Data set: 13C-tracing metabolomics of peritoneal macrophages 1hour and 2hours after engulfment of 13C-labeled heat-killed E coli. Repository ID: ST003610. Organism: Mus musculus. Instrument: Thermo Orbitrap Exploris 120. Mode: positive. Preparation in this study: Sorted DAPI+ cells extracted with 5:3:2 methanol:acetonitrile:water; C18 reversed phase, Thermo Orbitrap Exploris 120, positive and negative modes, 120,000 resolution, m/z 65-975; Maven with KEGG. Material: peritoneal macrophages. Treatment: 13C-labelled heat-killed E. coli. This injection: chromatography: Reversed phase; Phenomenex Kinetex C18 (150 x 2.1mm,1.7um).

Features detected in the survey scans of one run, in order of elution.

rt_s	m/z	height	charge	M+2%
238	126.956	6.5e4	-	-
238	92.006	6.3e4	-	-
238	98.008	5.7e4	-	-
238	156.994	5.4e4	-	-
238	320.884	1.5e5	-	-
238	120.026	1.3e5	-	-
238	160.973	1.2e5	-	-
238	173.959	1.0e5	-	-
238	224.465	5.9e4	-	-
238	140.962	5.5e4	-	-
239	187.984	9.8e4	-	-
239	278.897	7.2e4	-	-
239	117.538	6.2e4	-	-
239	269.211	6.2e4	-	-
239	294.863	2.7e5	-	-
239	98.016	2.4e5	-	-
239	174.021	1.2e5	-	-
239	173.001	9.2e4	-	-
239	215.980	6.1e4	-	-
239	136.462	5.5e4	-	-
239	184.961	2.1e5	-	-
239	91.009	1.2e5	-	-
239	481.726	8.6e4	-	-
239	148.472	7.6e4	-	-
239	394.788	7.1e4	-	-
240	149.956	1.7e5	-	-
240	170.469	1.1e5	-	-
240	386.874	9.5e4	-	-
240	132.978	8.0e4	-	-
240	147.971	6.5e5	-	-
240	200.996	6.3e5	-	-
240	217.998	3.1e5	-	-
240	404.816	2.3e5	-	-
240	145.985	8.4e4	-	-
240	99.015	6.2e4	-	-
240	305.899	5.4e5	-	-
240	148.977	5.3e5	-	-
240	114.964	4.5e5	-	-
240	285.894	2.7e5	-	-
240	168.484	2.4e5	-	-
240	167.982	1.0e5	-	-
240	274.901	1.0e5	-	-
240	202.012	9.6e4	-	-
240	97.992	7.3e4	-	-
240	170.985	7.2e4	-	-
240	163.965	7.0e4	-	-
240	194.982	6.2e4	-	-
240	472.804	5.1e4	-	-
240	156.966	5.6e5	-	-
240	156.976	2.5e5	-	-
240	197.993	2.0e5	-	-
240	326.920	1.9e5	-	-
240	219.019	1.7e5	-	-
240	169.998	1.2e5	-	-
240	119.025	1.1e5	-	-
240	89.003	9.8e4	-	-
240	86.006	8.9e4	-	-
240	109.516	8.4e4	-	-
240	160.970	7.9e4	-	-
240	297.917	7.9e4	-	-
240	303.904	6.8e4	-	-
240	199.013	6.7e4	-	-
241	119.536	6.2e5	-	-
241	112.528	4.5e5	-	-
241	154.486	8.7e4	-	-
241	202.016	8.5e4	-	-
241	69.494	7.5e4	-	-
241	175.977	6.4e4	-	-
241	276.897	6.1e5	-	-
241	359.819	1.6e5	-	-
241	187.960	1.5e5	-	-
241	133.927	8.5e4	-	-
241	78.500	8.4e4	-	-
241	254.949	8.0e4	-	-
241	160.965	7.8e4	-	-
241	142.956	4.4e4	-	-
241	227.983	4.8e5	-	-
241	299.913	4.2e5	-	-
241	396.903	2.6e5	-	-
241	133.975	1.6e5	-	-
241	96.961	1.5e5	-	-
241	295.871	1.2e5	-	-
241	329.919	1.1e5	-	-
241	190.004	1.1e5	-	-
241	117.935	1.0e5	-	-
241	156.011	1.0e5	-	-
241	316.891	9.0e4	-	-
241	76.039	8.7e4	-	-
241	235.000	7.8e4	-	-
241	113.518	7.3e4	-	-
241	148.472	6.4e4	-	-
241	381.800	6.1e4	-	-
241	373.887	5.8e4	-	-
241	394.908	5.4e4	-	-
241	304.892	8.5e5	1	-
241	105.520	2.1e5	-	-
241	246.862	1.3e5	-	-
241	187.957	7.9e4	-	-
241	127.967	6.8e4	-	-
241	256.264	4.8e4	-	-
242	119.029	2.9e5	-	-
242	111.985	2.7e5	-	-
242	131.035	1.6e5	-	-
242	72.937	1.1e5	-	-
242	184.989	1.1e5	-	-
242	100.932	1.0e5	-	-
242	449.814	8.9e4	-	-
242	199.180	6.6e4	-	-
242	88.112	4.5e4	-	-
242	146.961	2.1e5	-	-
242	249.939	1.0e5	-	-
242	288.889	7.5e4	-	-
242	169.658	6.6e4	-	-
242	318.908	6.4e4	-	-
242	193.504	6.2e4	-	-
242	166.983	5.5e4	-	-
242	154.995	1.8e5	-	-
242	355.876	1.3e5	-	-
242	201.991	1.3e5	-	-
242	153.011	7.0e4	-	-
242	145.930	6.9e4	-	-
242	408.788	6.6e4	-	-
242	288.919	6.2e4	-	-
242	264.873	6.2e4	-	-
242	115.968	5.6e4	-	-
242	193.999	4.6e4	-	-
243	130.967	7.5e5	-	-
243	204.967	4.3e5	-	-
243	242.035	2.5e5	-	-
243	157.974	2.1e5	-	-
243	89.011	1.6e5	-	-
243	162.998	1.6e5	-	-
243	200.991	1.5e5	-	-
243	234.957	1.5e5	-	-
243	258.886	1.4e5	-	-
243	275.889	1.2e5	-	-
243	300.921	1.1e5	-	-
243	163.984	1.0e5	-	-
243	112.023	9.0e4	-	-
243	111.018	8.9e4	-	-
243	402.821	6.7e4	-	-
243	417.847	6.3e4	-	-
243	175.492	6.2e4	-	-
243	370.355	5.4e4	-	-
243	187.126	5.2e4	-	-
243	227.201	4.9e4	-	-
243	159.962	2.2e5	-	-
243	114.972	1.3e5	-	-
243	363.790	1.2e5	-	-
243	69.994	8.2e4	-	-
243	141.995	5.5e4	-	-
243	215.980	5.2e4	-	-
243	158.974	5.1e4	-	-
243	153.998	5.0e4	-	-
243	174.977	1.1e5	-	-
243	158.966	8.4e4	-	-
243	172.991	6.5e4	-	-
243	91.025	5.3e4	-	-
243	167.986	5.1e4	-	-
243	147.971	6.0e5	-	-
243	107.518	2.2e5	-	-
243	146.973	1.3e5	-	-
243	302.896	1.2e5	-	-
243	190.993	1.1e5	-	-
243	78.500	5.4e4	-	-
243	313.929	4.6e4	-	-
244	131.035	1.3e5	-	-
244	182.991	1.2e5	-	-
244	120.026	8.5e4	-	-
244	92.522	7.8e4	-	-
244	253.216	4.8e4	-	-
244	318.792	4.8e4	-	-
244	98.016	2.1e5	-	-
244	120.037	8.8e4	-	-
244	120.526	8.1e4	-	-
244	128.971	5.5e4	-	-
244	161.970	1.0e5	-	-
244	217.003	9.6e4	-	-
244	193.930	8.3e4	-	-
244	283.910	6.7e4	-	-
244	89.003	6.3e4	-	-
244	271.895	6.0e4	-	-
244	194.982	5.9e4	-	-
244	263.865	5.1e4	-	-
244	199.000	4.5e4	-	-
244	93.004	4.4e4	-	-
244	101.012	1.5e5	-	-
244	110.523	1.3e5	-	-
244	186.993	8.4e4	-	-
244	138.980	7.4e4	-	-
244	269.211	7.1e4	-	-
244	161.494	6.2e4	-	-
244	143.963	5.9e4	-	-
244	221.994	4.5e4	-	-
245	100.014	2.1e5	-	-
245	91.009	1.2e5	-	-
245	132.975	1.0e5	-	-
245	102.553	8.9e4	-	-
245	117.025	8.5e4	-	-
245	173.960	8.0e4	-	-
